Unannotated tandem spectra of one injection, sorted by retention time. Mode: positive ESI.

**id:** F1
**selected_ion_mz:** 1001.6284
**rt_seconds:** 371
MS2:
104.1045 [137]
184.0688 [218]
480.3315 [407]
481.3347 [116]
482.3423 [25]
504.3300 [38]
522.3415 [1000]
523.3447 [279]
524.3454 [50]
//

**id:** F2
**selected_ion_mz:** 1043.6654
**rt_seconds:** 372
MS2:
104.1039 [230]
184.0677 [387]
185.0701 [30]
504.3256 [110]
505.3279 [27]
522.3389 [1000]
523.0858 [28]
523.3398 [637]
524.3414 [93]
536.3501 [27]
625.4299 [24]
1043.6641 [266]
//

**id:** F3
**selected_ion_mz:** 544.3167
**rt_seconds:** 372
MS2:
104.1034 [322]
146.9761 [207]
184.0660 [36]
339.2765 [157]
340.2804 [38]
441.2202 [26]
485.2457 [1000]
486.2488 [220]
487.2509 [42]
504.3243 [36]
544.3160 [171]
//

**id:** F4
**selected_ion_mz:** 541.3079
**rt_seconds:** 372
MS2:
104.1033 [398]
146.9768 [203]
162.9409 [38]
184.0665 [59]
240.0897 [34]
339.2079 [40]
339.2760 [243]
475.1940 [39]
485.2455 [1000]
486.2476 [122]
504.2571 [36]
504.3246 [92]
511.7723 [34]
541.3058 [35]
//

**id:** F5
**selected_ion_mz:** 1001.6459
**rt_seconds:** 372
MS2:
104.1034 [155]
184.0664 [237]
185.0699 [22]
480.3265 [676]
481.3295 [228]
482.3353 [47]
504.3255 [55]
522.3351 [1000]
523.3391 [265]
524.3416 [49]
1001.6526 [114]
//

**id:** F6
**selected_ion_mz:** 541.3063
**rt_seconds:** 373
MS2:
104.1030 [504]
146.9763 [202]
162.9408 [37]
184.0661 [62]
240.0906 [35]
339.2753 [221]
340.2778 [42]
475.1902 [50]
485.2438 [1000]
486.2464 [126]
504.3234 [103]
505.3258 [32]
511.7695 [32]
541.3068 [48]
//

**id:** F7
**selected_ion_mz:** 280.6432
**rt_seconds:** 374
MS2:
104.1035 [605]
112.9862 [446]
118.9154 [236]
124.9942 [246]
130.9947 [122]
135.9176 [153]
136.9257 [533]
154.9366 [203]
162.9396 [431]
180.9505 [275]
184.0660 [1000]
185.0671 [142]
192.9484 [138]
210.9579 [177]
//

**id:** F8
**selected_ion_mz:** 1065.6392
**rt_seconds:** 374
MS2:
104.1028 [384]
184.0660 [54]
198.0803 [32]
485.2441 [438]
486.2456 [120]
522.3331 [113]
523.3331 [50]
536.3476 [47]
541.3063 [29]
541.8039 [35]
544.3141 [1000]
545.3171 [379]
546.3240 [62]
1065.6384 [127]
//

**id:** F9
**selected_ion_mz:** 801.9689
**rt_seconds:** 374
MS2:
104.1032 [1000]
105.1058 [178]
146.9794 [135]
184.0651 [375]
339.2793 [191]
475.1993 [192]
485.2419 [328]
504.3236 [292]
522.3318 [339]
523.3482 [172]
541.3051 [280]
541.8119 [185]
544.3137 [485]
545.3234 [179]
//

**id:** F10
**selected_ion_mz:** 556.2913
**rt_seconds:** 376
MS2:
105.0682 [90]
107.0819 [43]
131.0824 [103]
133.0986 [41]
145.0967 [43]
157.0966 [43]
159.1151 [41]
161.1305 [52]
175.1430 [45]
184.0701 [50]
356.2894 [51]
415.2755 [1000]
416.2797 [356]
417.2830 [53]
//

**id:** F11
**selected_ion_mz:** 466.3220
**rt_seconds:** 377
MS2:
95.0832 [69]
97.0976 [31]
98.9824 [138]
111.1163 [38]
142.0237 [40]
155.0079 [93]
165.1587 [30]
173.0176 [143]
216.0607 [35]
296.2919 [206]
297.2924 [32]
307.2923 [31]
327.2843 [1000]
328.2872 [215]
//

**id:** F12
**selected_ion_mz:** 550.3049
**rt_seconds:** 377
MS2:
95.0837 [92]
104.1055 [75]
109.0986 [131]
155.0089 [73]
173.0189 [154]
184.0695 [194]
265.2487 [123]
291.2639 [83]
352.2781 [102]
365.2993 [1000]
366.3042 [125]
367.2788 [932]
368.2813 [225]
378.2937 [133]
//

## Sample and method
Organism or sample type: Homo sapiens
Acquired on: maXis
Study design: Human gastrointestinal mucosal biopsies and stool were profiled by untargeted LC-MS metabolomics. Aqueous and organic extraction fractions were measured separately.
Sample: material: gastrointestinal mucosal biopsy or stool; method: organic extract, maXis
Title: Human dataset
Repository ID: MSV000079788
